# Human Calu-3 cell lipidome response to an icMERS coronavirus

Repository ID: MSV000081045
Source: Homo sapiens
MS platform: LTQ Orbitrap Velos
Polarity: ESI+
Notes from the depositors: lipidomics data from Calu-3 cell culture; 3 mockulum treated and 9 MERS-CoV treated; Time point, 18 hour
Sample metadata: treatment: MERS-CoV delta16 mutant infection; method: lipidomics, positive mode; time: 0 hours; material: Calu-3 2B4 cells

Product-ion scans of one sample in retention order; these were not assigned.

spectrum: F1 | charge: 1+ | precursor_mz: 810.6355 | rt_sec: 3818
   ProductMz  Rel. Int. %
=========================
    337.3321           14
    392.3833           19
    418.4180            6
    419.4315           10
    446.4405            8
    448.4791           11
    449.4559           17
    472.4771           13
    474.4727          100
    630.7338           14
    648.7934            6
    669.7196           89
    751.6472           31
    792.7260           18
END

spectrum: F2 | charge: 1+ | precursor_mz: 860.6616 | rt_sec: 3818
   ProductMz  Rel. Int. %
=========================
     91.0540            4
     93.0697            4
     95.0853            5
    107.0855            4
    119.0855            4
    121.1011            3
    131.0856            3
    133.1014            4
    184.0733           14
    376.3943           12
    387.2896          100
    474.3710           23
END

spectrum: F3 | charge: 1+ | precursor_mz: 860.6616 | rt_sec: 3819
   ProductMz  Rel. Int. %
=========================
    387.3182           25
    474.4243          100
    500.4462            3
    719.7202            7
    802.7963            3
    842.7477           11
END

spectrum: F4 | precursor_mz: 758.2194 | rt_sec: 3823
   ProductMz  Rel. Int. %
=========================
    149.0450           34
    184.0735          100
    221.0847           39
    225.0431           17
    281.0516           84
    299.0620           60
    339.2899           72
    341.0182           51
    355.0703           48
    359.0291           35
    367.3210           72
    395.3523           50
    415.0375           58
    429.0892           35
END

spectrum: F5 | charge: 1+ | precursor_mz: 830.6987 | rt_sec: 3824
   ProductMz  Rel. Int. %
=========================
    184.0186          100
    185.0090           25
    186.0722            8
    688.7859            3
    689.7438           29
    771.7422            7
    787.6526           34
    812.8464            4
END

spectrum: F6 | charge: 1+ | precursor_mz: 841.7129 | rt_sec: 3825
   ProductMz  Rel. Int. %
=========================
    184.0021          100
    184.9840           10
    658.7782            5
    719.7579            9
    783.8690            4
    784.8252            6
    785.8511            3
    825.8665           18
END

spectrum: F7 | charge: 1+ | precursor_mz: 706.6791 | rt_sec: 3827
   ProductMz  Rel. Int. %
=========================
    184.0733          100
    327.0780           14
    328.0815            7
    453.2189           30
    454.2225           32
    579.3596           23
    580.3626           55
END

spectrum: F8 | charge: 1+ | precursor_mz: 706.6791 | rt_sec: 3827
   ProductMz  Rel. Int. %
=========================
    184.0062           15
    453.2676            8
    454.2759            7
    579.4665           64
    580.4515          100
    630.6964            6
    648.6468            5
    688.7403            5
END

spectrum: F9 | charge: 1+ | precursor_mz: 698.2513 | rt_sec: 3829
   ProductMz  Rel. Int. %
=========================
    147.0659           13
    149.0451           43
    167.0558            5
    207.0327           21
    209.0121            4
    221.0848          100
    225.0432           56
    239.0955           31
    281.0517           41
    295.1037           35
    299.0620           28
    313.1142            4
    355.0706            9
    369.1224           15
END

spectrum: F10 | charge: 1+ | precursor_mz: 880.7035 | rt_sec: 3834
   ProductMz  Rel. Int. %
=========================
    183.9898          100
    184.9854           21
    185.9741            5
    593.6745            3
    820.6712            6
    821.6759            8
    837.6719            5
    862.8435            4
END

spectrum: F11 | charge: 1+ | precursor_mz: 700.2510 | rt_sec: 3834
   ProductMz  Rel. Int. %
=========================
    147.0657           17
    149.0450           65
    207.0324           22
    221.0846          100
    222.0853           27
    223.0812           33
    225.0430           65
    226.0435           16
    227.0394           23
    239.0951           35
    281.0513           38
    283.0489           19
    295.1032           22
    299.0618           21
END

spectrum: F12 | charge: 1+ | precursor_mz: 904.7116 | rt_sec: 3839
   ProductMz  Rel. Int. %
=========================
    184.0047          100
    185.1182            3
    520.6102            4
    592.5333           12
    721.7380            5
    763.8035           11
    822.8246            6
    843.8098           10
    844.7541           40
    845.8060           19
    846.8576            5
    885.8788            4
    886.9143            6
    887.8113            5
END

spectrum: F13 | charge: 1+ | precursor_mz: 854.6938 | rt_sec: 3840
   ProductMz  Rel. Int. %
=========================
    183.9642          100
    184.9505           11
    712.6976            5
    713.6817           61
    794.6490           15
    795.6617           14
END

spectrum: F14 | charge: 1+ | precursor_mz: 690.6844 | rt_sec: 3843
   ProductMz  Rel. Int. %
=========================
    184.0596           16
    265.2568            5
    287.3088            3
    439.3242            5
    453.3247           18
    496.6903           35
    549.6511            9
    565.4390          100
    579.4479           51
    632.7764           49
    655.6979            6
    671.9086            6
    672.7704           48
    673.7391           29
END

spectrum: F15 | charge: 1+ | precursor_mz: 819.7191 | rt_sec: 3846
   ProductMz  Rel. Int. %
=========================
    184.0393          100
    185.0143           28
    186.0168            8
    801.8658           12
END

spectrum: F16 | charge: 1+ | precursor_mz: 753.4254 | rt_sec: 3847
   ProductMz  Rel. Int. %
=========================
    340.0518           24
    361.4379           39
    379.4121          100
    736.4186           26
END

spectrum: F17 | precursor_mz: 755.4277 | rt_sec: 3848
   ProductMz  Rel. Int. %
=========================
    339.9973           21
    341.0781           10
    342.0026           25
    362.4206           11
    379.3979          100
    380.4385           42
    381.4268           62
    614.7538            3
    657.6002            4
    695.4816            9
    696.5960            6
    738.2726           55
END

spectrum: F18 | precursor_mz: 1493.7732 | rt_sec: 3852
   ProductMz  Rel. Int. %
=========================
    552.5963           13
    619.4941           14
    646.5159           23
    748.6638           27
    774.9153           14
    802.8291           13
    857.6097           15
    889.5815           14
    891.7054          100
    895.5565           18
    897.8202           21
    921.6241           51
   1117.8492           18
   1475.9119           43
END

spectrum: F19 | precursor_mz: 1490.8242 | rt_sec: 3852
   ProductMz  Rel. Int. %
=========================
    595.3574           48
    734.0784           96
    786.5780           65
    873.4817           70
    876.4709           53
    889.6150           30
    900.2480           30
    907.8320           40
    925.6410           36
    933.5936           24
   1414.2133           41
   1431.5676           26
   1472.5532           61
   1482.3420          100
END

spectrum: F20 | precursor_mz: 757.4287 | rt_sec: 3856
   ProductMz  Rel. Int. %
=========================
    342.0980           50
    343.0527           25
    344.1470           22
    380.4391          100
    383.3393           31
    423.4925           19
    574.5941           36
    616.6956           17
    669.7953           18
    697.6418           90
    698.5977           61
    738.8464           61
    739.8809           92
    740.5915           85
END

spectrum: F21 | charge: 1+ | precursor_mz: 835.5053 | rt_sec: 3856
   ProductMz  Rel. Int. %
=========================
    146.9819           12
    184.0733          100
    185.0766           13
    207.9980            9
    652.6004           73
    748.4938           26
    776.5922           30
END

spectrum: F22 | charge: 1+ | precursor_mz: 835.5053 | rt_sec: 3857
   ProductMz  Rel. Int. %
=========================
    184.0311           11
    361.3129            8
    387.3774            9
    388.4122           10
    448.4023           37
    449.4071           31
    474.4176           47
    475.4581           56
    476.4464           42
    477.4617           49
    748.6912           22
    776.7023          100
    792.6757            8
    817.7873           29
END

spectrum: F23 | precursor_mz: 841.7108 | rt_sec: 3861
   ProductMz  Rel. Int. %
=========================
    146.9820            5
    184.0734          100
    292.3001            3
    293.3036            4
    657.6350            4
    658.6398           14
    781.6288            4
    782.6317           23
    841.7043            5
END

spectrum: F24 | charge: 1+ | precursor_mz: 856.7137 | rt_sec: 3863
   ProductMz  Rel. Int. %
=========================
    183.9465          100
    184.9493           20
    185.9492            7
    715.6520           17
    733.7328            3
    769.4928            8
    796.5905            8
    797.5905           16
    813.6199           36
    838.0229            3
    838.7518           13
END

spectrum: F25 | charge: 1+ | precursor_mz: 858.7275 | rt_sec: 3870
   ProductMz  Rel. Int. %
=========================
    184.0654           10
    474.3988           25
    496.4934            5
    659.6694           14
    673.6424           18
    678.7428            7
    717.6880           16
    735.7226            7
    771.6542            8
    798.6104            7
    799.6689           10
    815.6678          100
    816.7122            6
    840.7205           51
END

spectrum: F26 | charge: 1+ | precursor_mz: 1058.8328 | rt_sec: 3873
   ProductMz  Rel. Int. %
=========================
    431.3478           73
    432.3563           37
    448.4214           43
    465.3570           27
    874.8879           26
    876.8544           52
    878.8712           22
    896.7738           22
    918.7313           17
    935.7633           41
    998.2964           25
    999.0024           32
   1022.8723           54
   1041.1775          100
END

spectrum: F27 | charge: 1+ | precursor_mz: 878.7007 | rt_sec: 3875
   ProductMz  Rel. Int. %
=========================
    184.0735           87
    878.7068          100
END

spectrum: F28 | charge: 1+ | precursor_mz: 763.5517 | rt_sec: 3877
   ProductMz  Rel. Int. %
=========================
    100.1119            7
    184.0733          100
    185.0770           23
    186.0778           11
END

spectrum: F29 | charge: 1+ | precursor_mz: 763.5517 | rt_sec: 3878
   ProductMz  Rel. Int. %
=========================
    183.9961          100
    184.9974           23
    186.0163            8
    578.6373           20
    617.6591            4
    622.6857            5
    639.7094            5
    663.5682            5
    664.5772            9
    665.6439            4
    702.8799            4
    703.7769            4
    744.9678            8
    745.7522           15
END

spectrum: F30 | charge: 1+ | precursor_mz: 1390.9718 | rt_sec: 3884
   ProductMz  Rel. Int. %
=========================
    521.6716           22
    686.7046           26
    727.5892           28
    728.6166           51
    799.3890           25
    817.5341           59
    845.5046           33
    853.5790           45
    871.5160           56
   1328.5033           28
   1331.2360           27
   1333.5082           24
   1347.3389           26
   1373.1782          100
END

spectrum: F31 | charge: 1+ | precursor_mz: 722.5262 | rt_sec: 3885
   ProductMz  Rel. Int. %
=========================
    184.0733          100
    185.0772           21
    186.0779            6
    454.2196            3
    581.3658            4
    595.3804            6
    722.5251            4
END

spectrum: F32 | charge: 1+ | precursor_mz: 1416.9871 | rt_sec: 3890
   ProductMz  Rel. Int. %
=========================
    575.7037           14
    799.5734           14
    817.4440           19
    825.6334           38
    843.4791          100
    845.6606           17
    853.5627           54
    869.6621           13
    871.5378           84
    879.6904           20
    897.6146           13
    899.3969            7
   1399.2711           28
   1400.0559            8
END

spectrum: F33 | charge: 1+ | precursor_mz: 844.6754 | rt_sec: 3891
   ProductMz  Rel. Int. %
=========================
    183.9803          100
    184.9589            4
    659.6356           20
    703.6918            5
    785.6784           39
    786.6882           10
    826.7953            6
END

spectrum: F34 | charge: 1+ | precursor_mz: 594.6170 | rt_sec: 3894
   ProductMz  Rel. Int. %
=========================
    239.2269           29
    267.2662           84
    272.3128            5
    295.3034          100
    300.3405           13
    310.3420            4
    323.3380           59
    328.3881           16
    356.4221            7
    576.6873           22
    577.5958           10
END

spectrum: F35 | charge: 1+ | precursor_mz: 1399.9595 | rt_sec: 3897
   ProductMz  Rel. Int. %
=========================
    547.7726           31
    548.7050           37
    550.6665           35
    822.5752           59
    823.5341           78
    824.5303           57
    825.5477           35
    850.7115           71
    851.6100           82
    852.6155           39
    877.4475           32
    878.5878           66
   1339.8809           72
   1382.0011          100
END

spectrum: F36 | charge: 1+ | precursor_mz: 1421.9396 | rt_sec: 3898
   ProductMz  Rel. Int. %
=========================
     95.0853            5
    109.1011            4
    121.1012            4
    135.1169            4
    176.9925            4
    195.0031            3
    237.2215            5
    256.9589           12
    265.2527            3
    274.9694          100
    547.4722           18
    573.4881           28
    575.5038           27
    601.5196           17
END

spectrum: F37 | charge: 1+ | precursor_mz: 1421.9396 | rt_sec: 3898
   ProductMz  Rel. Int. %
=========================
    547.5811           21
    573.6321           36
    575.6313           36
    601.6323           23
    821.5834           55
    823.5355            4
    829.5425            5
    831.5964            5
    847.6010          100
    849.5522           98
    873.6124            5
    875.0015            3
    875.6143           61
END

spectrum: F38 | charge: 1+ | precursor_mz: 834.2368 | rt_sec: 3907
   ProductMz  Rel. Int. %
=========================
    149.0450           51
    184.0733           20
    221.0846           66
    225.0431           22
    281.0514           53
    283.0488           20
    285.0099           25
    299.0619           35
    341.0177           24
    355.0702          100
    356.0706           52
    357.0678           66
    415.0373           20
    417.0354           19
END

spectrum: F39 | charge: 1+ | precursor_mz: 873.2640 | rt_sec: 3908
   ProductMz  Rel. Int. %
=========================
    183.9985           75
    184.9852           19
    274.9823            9
    492.5018            9
    599.5698          100
    619.3015            8
    687.6876           78
    688.7878           25
    812.7555           18
    813.6793           77
    814.6749           38
    829.7159           28
    854.8932           47
    855.8461           43
END

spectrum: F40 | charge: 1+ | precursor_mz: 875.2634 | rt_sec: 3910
   ProductMz  Rel. Int. %
=========================
    599.6615           13
    600.6400            8
    601.6431           42
    689.7105           21
    690.7854           22
    733.7206           17
    751.6709           14
    752.7285            7
    815.7356          100
    816.7126           52
    831.7469           12
    832.7737            8
    856.8768           21
    857.8536           11
END

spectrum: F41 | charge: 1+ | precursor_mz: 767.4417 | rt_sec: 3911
   ProductMz  Rel. Int. %
=========================
    183.9906            6
    339.9825           20
    375.4170           45
    393.4083          100
    625.6136            7
    626.5835           10
    646.5989            7
    647.6960           17
    668.7009            8
    669.6550           18
    707.5299           16
    708.6299           11
    748.6377            5
    750.1696           34
END

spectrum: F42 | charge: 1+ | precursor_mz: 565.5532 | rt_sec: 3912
   ProductMz  Rel. Int. %
=========================
    113.0261           19
    127.0225           21
    141.0674           24
    155.1014           27
    169.0904           33
    183.1574           35
    197.1501           27
    239.2072           25
    253.2463           50
    291.2957           50
    297.2728           60
    309.3302          100
    537.6620           25
    547.5923           25
END

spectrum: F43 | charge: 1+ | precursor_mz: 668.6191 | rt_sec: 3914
   ProductMz  Rel. Int. %
=========================
    266.2844           21
    284.2949           29
    384.3838            9
    632.6342           10
    650.6452          100
    651.6528            4
END

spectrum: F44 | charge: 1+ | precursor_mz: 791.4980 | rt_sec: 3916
   ProductMz  Rel. Int. %
=========================
    184.0239           32
    322.0332           25
    417.5021           27
    418.5019           51
    436.5259          100
    606.7098           10
    607.6942           29
    650.7561           11
    651.6597           27
    667.8416           12
    668.7750           16
    733.6807            9
    774.7498           15
    775.5446           15
END

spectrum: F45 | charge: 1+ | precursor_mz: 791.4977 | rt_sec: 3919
   ProductMz  Rel. Int. %
=========================
     95.0853            6
     97.1010            5
    109.1011            4
    111.1167            3
    123.1168            3
    184.0733          100
    185.0770            9
    322.0141           10
    606.5533           14
END

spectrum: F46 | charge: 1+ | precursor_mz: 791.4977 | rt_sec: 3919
   ProductMz  Rel. Int. %
=========================
    184.0429           40
    322.0004           25
    417.4999           55
    435.5004          100
    605.6825           20
    606.6901           93
    645.6462            6
    648.8240            8
    649.7793           38
    650.7563           23
    667.6866            8
    772.9292            5
    773.8501            9
    774.5531           13
END

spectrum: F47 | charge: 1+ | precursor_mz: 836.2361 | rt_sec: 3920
   ProductMz  Rel. Int. %
=========================
    355.1201            5
    356.1082            6
    357.1004           10
    358.0829            4
    359.1098            3
    361.3017           17
    476.4142          100
    776.7474            4
    777.6846            5
    792.7165           12
    793.7116            8
    818.7943           14
END

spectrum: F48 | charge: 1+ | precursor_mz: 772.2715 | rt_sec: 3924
   ProductMz  Rel. Int. %
=========================
    147.0657            6
    149.0450           18
    184.0733          100
    207.0324            8
    221.0845           40
    225.0430           23
    239.0952           12
    281.0513           17
    295.1034            9
    299.0616           10
    355.0699            4
    369.1221            3
END

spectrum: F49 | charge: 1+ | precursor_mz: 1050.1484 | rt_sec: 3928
   ProductMz  Rel. Int. %
=========================
    524.5768           48
    525.5798          100
    526.5829           58
    527.5864            6
END

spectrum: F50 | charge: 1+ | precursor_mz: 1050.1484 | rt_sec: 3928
   ProductMz  Rel. Int. %
=========================
    524.9325           90
    525.7130          100
    526.5292           40
END

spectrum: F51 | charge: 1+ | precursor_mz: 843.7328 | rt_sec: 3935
   ProductMz  Rel. Int. %
=========================
    183.9980          100
    681.7581           13
    719.6627            3
    825.7320           24
END

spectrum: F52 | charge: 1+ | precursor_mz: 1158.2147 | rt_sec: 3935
   ProductMz  Rel. Int. %
=========================
    524.6539           16
    547.3707           12
    550.4984           22
    557.6711           12
    575.6007           12
    597.6001           33
    634.7975           18
    852.7905           15
   1085.0369           12
   1096.2473           14
   1098.0714           32
   1122.2089           12
   1140.0920          100
   1141.1545           44
END

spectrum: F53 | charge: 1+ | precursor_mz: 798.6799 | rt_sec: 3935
   ProductMz  Rel. Int. %
=========================
    101.0596            7
    111.0439           14
    129.0546            9
    146.9818            5
    184.0733          100
    185.0807            6
    239.2371            4
    413.2896            6
    441.3213            6
    523.4715           65
    525.4135           10
    553.4456           10
    593.5856            4
    739.5595            7
END

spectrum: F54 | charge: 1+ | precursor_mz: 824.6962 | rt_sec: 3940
   ProductMz  Rel. Int. %
=========================
    101.0595            5
    111.0439           11
    129.0547            7
    146.9819           16
    184.0734          100
    185.0785            7
    525.4134            5
    549.4876           48
    551.4306            4
    553.4450            4
    579.4630            6
    619.6025           14
    641.5861            8
    765.5767           29
END

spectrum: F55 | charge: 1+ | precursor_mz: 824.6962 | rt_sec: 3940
   ProductMz  Rel. Int. %
=========================
    525.5471           20
    549.6036          100
    550.2180            4
    551.5296           19
    553.5418           11
    579.5550           21
    765.6819           21
    807.1191            4
    807.7681            9
END

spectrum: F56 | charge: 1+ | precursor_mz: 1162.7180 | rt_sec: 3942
   ProductMz  Rel. Int. %
=========================
    524.8058           20
    525.7328           47
    526.8342           36
    575.6317           21
    637.7809           38
    638.9540           49
    639.9477           23
    951.9888           20
   1104.0748           30
   1119.1974           22
   1121.2458           19
   1144.2457           27
   1145.1150          100
   1146.1942           27
END

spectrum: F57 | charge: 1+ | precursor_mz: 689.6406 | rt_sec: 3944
   ProductMz  Rel. Int. %
=========================
    151.0362            5
    165.1284            4
    247.2302           23
    265.2269          100
    321.2742           22
    323.3475            4
    333.3678           14
    351.3854           21
    407.3900            7
    409.4373            4
    615.6853           22
    633.6852            7
    653.7669            4
    671.7277           24
END

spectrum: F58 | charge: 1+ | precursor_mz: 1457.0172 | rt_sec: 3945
   ProductMz  Rel. Int. %
=========================
    857.4801           71
    865.7686           42
    871.4475           40
    873.5364           34
    875.6052           37
    879.5624           35
    881.6871           35
    883.6127           41
    897.6305           81
   1397.2593           58
   1424.2181           60
   1425.0856           45
   1438.2446           67
   1439.3485          100
END

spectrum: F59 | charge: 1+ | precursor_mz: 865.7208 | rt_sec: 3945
   ProductMz  Rel. Int. %
=========================
    146.9820           13
    184.0733            8
    524.5761            4
    682.6468          100
    806.6389           42
    865.7130            7
END

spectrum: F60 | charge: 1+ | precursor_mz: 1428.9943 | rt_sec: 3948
   ProductMz  Rel. Int. %
=========================
    575.6407           75
    576.6368           74
    577.6315           31
    601.7161           53
    602.7129           31
    850.6962           43
    851.6449           74
    852.7128           94
    853.6184           34
    854.5405           23
    878.7023           31
    904.9119          100
    905.8442           60
   1411.3083           37
END

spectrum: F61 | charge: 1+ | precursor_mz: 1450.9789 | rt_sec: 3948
   ProductMz  Rel. Int. %
=========================
     95.0854            5
    176.9925            4
    195.0032            3
    256.9590           13
    265.2529            4
    274.9695          100
    275.9729            8
    276.9737            4
    575.5041           20
    576.5074           28
    577.5104           10
    601.5199           18
    602.5232           26
    603.5275           12
END

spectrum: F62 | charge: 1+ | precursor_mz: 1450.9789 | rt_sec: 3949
   ProductMz  Rel. Int. %
=========================
    575.6267           30
    576.6194           32
    601.6304           30
    602.6389           33
    603.6220           10
    847.6328            7
    848.7513           10
    849.6584           77
    850.5823           83
    851.5454           23
    875.5856           76
    876.5732          100
    877.5658           31
    878.5769            9
END

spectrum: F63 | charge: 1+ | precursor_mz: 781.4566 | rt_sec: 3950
   ProductMz  Rel. Int. %
=========================
    340.0444           21
    407.4752          100
    763.8600            5
    764.5033           14
END

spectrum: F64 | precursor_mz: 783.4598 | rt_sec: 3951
   ProductMz  Rel. Int. %
=========================
    340.0394           20
    341.0382           12
    342.0046           17
    389.3741           54
    390.4363           34
    391.4229           40
    407.4268          100
    408.4538           76
    409.4625           76
    599.5832           13
    723.5957           58
    724.5821           36
    765.6605           22
    766.5186           34
END

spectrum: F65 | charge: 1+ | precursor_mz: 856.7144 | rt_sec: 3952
   ProductMz  Rel. Int. %
=========================
    184.0281          100
    592.5792            3
    715.7733           38
END

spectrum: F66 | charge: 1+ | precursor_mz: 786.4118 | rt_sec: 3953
   ProductMz  Rel. Int. %
=========================
    184.0733          100
    339.2894            7
    395.3519           15
    786.4150           13
END

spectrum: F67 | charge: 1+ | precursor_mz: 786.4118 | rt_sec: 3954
   ProductMz  Rel. Int. %
=========================
    184.0299           95
    339.3103            7
    364.2807            7
    392.3354          100
    395.3665           39
    420.3894           16
    423.5129            8
    448.4297           61
    474.4404           17
    476.5271            8
    645.7703            9
    726.4741            7
    767.9011           18
    768.7688           30
END

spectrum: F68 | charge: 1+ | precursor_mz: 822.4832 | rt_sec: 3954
   ProductMz  Rel. Int. %
=========================
    184.0344          100
    521.6698            7
    566.4875            5
    639.7512            3
    681.7579           13
    698.7780            4
    724.7050           10
    762.7880            9
    763.6665           64
    764.3915            5
    779.0763            3
    779.7255           39
    803.9693            9
    804.8983           15
END

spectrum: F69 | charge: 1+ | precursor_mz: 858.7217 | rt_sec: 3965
   ProductMz  Rel. Int. %
=========================
    184.0278          100
    184.9994           21
    186.0089            5
    840.0002            3
    840.8613            4
END

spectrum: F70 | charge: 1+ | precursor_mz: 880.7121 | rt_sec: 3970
   ProductMz  Rel. Int. %
=========================
    183.9689           61
    696.7756            3
    697.7935            3
    739.6949           48
    819.8641            9
    820.7119          100
    821.6676           56
    862.8469            4
END

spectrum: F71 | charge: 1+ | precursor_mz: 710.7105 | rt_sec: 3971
   ProductMz  Rel. Int. %
=========================
    411.4059           51
    439.3973           44
    465.4598           41
    467.3523           21
    493.4919           68
    521.5324           59
    549.6580           19
    650.6104           11
    652.7315          100
    654.5629           19
    675.7494           16
    692.0330           18
    692.8029           61
    693.5932           52
END

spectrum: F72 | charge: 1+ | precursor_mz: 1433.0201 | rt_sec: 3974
   ProductMz  Rel. Int. %
=========================
    850.4821           38
    853.7360           38
    857.6084           45
    871.6433           32
    908.1447           45
    909.0419           25
    980.1440           40
   1160.2090           26
   1160.9963           40
   1372.7423           46
   1389.2616           25
   1414.5896           97
   1415.2999          100
   1416.3052           34
END

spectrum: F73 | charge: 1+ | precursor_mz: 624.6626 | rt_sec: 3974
   ProductMz  Rel. Int. %
=========================
    268.2945           24
    269.2748           21
    286.3037            5
    287.3083            5
    354.4132            4
    355.4060            5
    356.4221            4
    588.6944            4
    605.7296          100
    606.6964           49
END

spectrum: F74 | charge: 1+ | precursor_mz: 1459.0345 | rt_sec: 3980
   ProductMz  Rel. Int. %
=========================
    853.4946           65
    857.6157           26
    867.5221           54
    871.5555           78
    876.5654           14
    879.4899           19
    881.6064           21
    883.5435           17
    884.6897           16
    885.5552          100
    897.5201           30
   1205.7489           14
   1336.0349           23
   1440.3425           17
END

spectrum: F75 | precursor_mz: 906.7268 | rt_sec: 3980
   ProductMz  Rel. Int. %
=========================
    184.0209            5
    266.9865            6
    281.0543           10
    325.0234            4
    341.0542           26
    355.0889           53
    358.9891            5
    429.1199          100
    503.1676            6
    889.1482            3
END

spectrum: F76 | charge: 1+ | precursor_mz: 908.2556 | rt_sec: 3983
   ProductMz  Rel. Int. %
=========================
    149.0449           30
    184.0734          100
    221.0845           43
    225.0429           22
    281.0514           28
    299.0620           18
    341.0178           38
    342.0187           15
    343.0154           19
    355.0700           43
    356.0705           19
    357.0678           25
    359.0285           28
    361.0264           16
END

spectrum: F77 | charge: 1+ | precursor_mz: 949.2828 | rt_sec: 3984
   ProductMz  Rel. Int. %
=========================
    579.7141           25
    666.5884           15
    867.3275           35
    868.0472           24
    872.9999           16
    888.7242           29
    889.9037           56
    890.9138           32
    897.8024           20
    905.0651           14
    914.1091           23
    930.8983           83
    931.8450          100
    932.8499           21
END

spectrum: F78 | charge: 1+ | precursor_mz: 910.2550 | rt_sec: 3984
   ProductMz  Rel. Int. %
=========================
    149.0451          100
    184.0735           63
    221.0847           96
    223.0808           34
    225.0430           57
    281.0516           52
    283.0490           38
    285.0105           39
    341.0179           52
    342.0186           43
    343.0157           71
    357.0677           44
    359.0305           42
    361.0264           52
END

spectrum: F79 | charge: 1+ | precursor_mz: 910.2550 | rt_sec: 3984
   ProductMz  Rel. Int. %
=========================
    283.0258            9
    341.0417           12
    342.0049           15
    343.0262           21
    355.0956           26
    356.0906           29
    357.0606           47
    358.1019           16
    359.0504           13
    429.1032           42
    430.1181           43
    431.1116          100
    432.1141           44
    433.1068           37
END

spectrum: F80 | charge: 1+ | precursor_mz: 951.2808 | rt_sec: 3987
   ProductMz  Rel. Int. %
=========================
    548.5914           18
    863.9076           17
    866.0306           39
    866.7872           26
    868.9244           23
    874.7979           17
    891.7904           28
    892.9192           42
    894.1591           14
    907.9075           16
    915.9656           31
    932.8911           96
    933.8477          100
    934.8450           25
END

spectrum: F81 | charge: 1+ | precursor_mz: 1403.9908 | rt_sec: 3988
   ProductMz  Rel. Int. %
=========================
    549.7029            8
    603.6848           10
    824.6631            7
    825.6165           18
    826.7048           15
    827.7987           13
    853.7532           16
    854.6842           17
    880.8293          100
   1343.4230            8
   1344.6036           12
   1368.2814           15
   1385.4680           14
   1386.2714           16
END

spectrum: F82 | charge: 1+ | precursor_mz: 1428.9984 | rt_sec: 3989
   ProductMz  Rel. Int. %
=========================
    576.6255           43
    603.5392           44
    604.7086           47
    852.6293           41
    853.5574           51
    855.6128           33
    880.8065           87
    881.7800           45
    906.9331           43
    907.8795           33
   1158.8607           55
   1412.6199          100
   1413.3873           58
   1414.1599           40
END

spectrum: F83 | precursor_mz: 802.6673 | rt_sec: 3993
   ProductMz  Rel. Int. %
=========================
    183.9795          100
    603.6102            3
    661.7123           20
    783.8506            7
    784.8527           10
END

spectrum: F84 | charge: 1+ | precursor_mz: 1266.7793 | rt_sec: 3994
   ProductMz  Rel. Int. %
=========================
    657.5881           13
   1022.4305           13
   1064.9498           14
   1164.8293           28
   1193.2429           17
   1194.5114           14
   1206.0327           13
   1208.9247           17
   1223.3967           17
   1230.2244           16
   1231.2885           14
   1248.2119           65
   1249.1637          100
   1250.1388           25
END

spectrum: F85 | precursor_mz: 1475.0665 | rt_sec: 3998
   ProductMz  Rel. Int. %
=========================
    853.5232           51
    854.5049           43
    871.4930           79
    872.4821          100
    873.5193           35
    874.5001           42
    875.5201           17
    876.5537           20
    881.5070           47
    882.5232           63
    897.5244           24
    898.5808           18
    899.5298           99
    900.5398           96
END

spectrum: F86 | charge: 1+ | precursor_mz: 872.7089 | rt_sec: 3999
   ProductMz  Rel. Int. %
=========================
    183.9764          100
    687.7649           15
    812.8890            4
    813.6682            4
    814.6921            4
    853.9056            5
    854.8477           11
END

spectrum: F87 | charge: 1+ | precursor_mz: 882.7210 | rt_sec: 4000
   ProductMz  Rel. Int. %
=========================
    184.0346          100
    185.0262           15
    186.0844            5
    551.6521            6
    595.6431            3
    741.8377            8
    822.7684           20
    823.8221           10
    863.9423            6
    864.9475           11
END

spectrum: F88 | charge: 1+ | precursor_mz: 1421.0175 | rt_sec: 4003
   ProductMz  Rel. Int. %
=========================
    848.4429           22
    856.8961           27
    872.7638           25
    873.6001           41
    876.1392           33
    878.7966           23
    883.8818           21
    893.0466           24
   1124.4410           20
   1363.4365           25
   1385.3588           25
   1402.5436           81
   1403.3625          100
   1404.5300           40
END

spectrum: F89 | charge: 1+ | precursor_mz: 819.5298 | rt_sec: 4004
   ProductMz  Rel. Int. %
=========================
    184.0095           19
    185.0050            4
    321.9846           20
    445.5161           60
    463.5108          100
    634.6898            9
    673.7285           26
    695.7170           29
    759.5939            4
    800.8283            5
    801.8214           10
    802.5958           10
END

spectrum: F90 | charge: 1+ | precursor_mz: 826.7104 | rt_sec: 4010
   ProductMz  Rel. Int. %
=========================
    146.9820           29
    184.0734          100
    222.0133            5
    551.5031           18
    553.4488            3
    621.6185           23
    643.5995            8
    767.5928           38
END

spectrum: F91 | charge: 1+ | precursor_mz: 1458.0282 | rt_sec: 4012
   ProductMz  Rel. Int. %
=========================
    601.6893           48
    602.7006           36
    603.7286           61
    604.8263          100
    854.6842           33
    855.6572           29
    857.6816           40
    877.6504           28
    880.6495           40
    881.7261           27
    883.6191           71
    908.2118           30
   1439.4213           29
   1440.3990           66
END
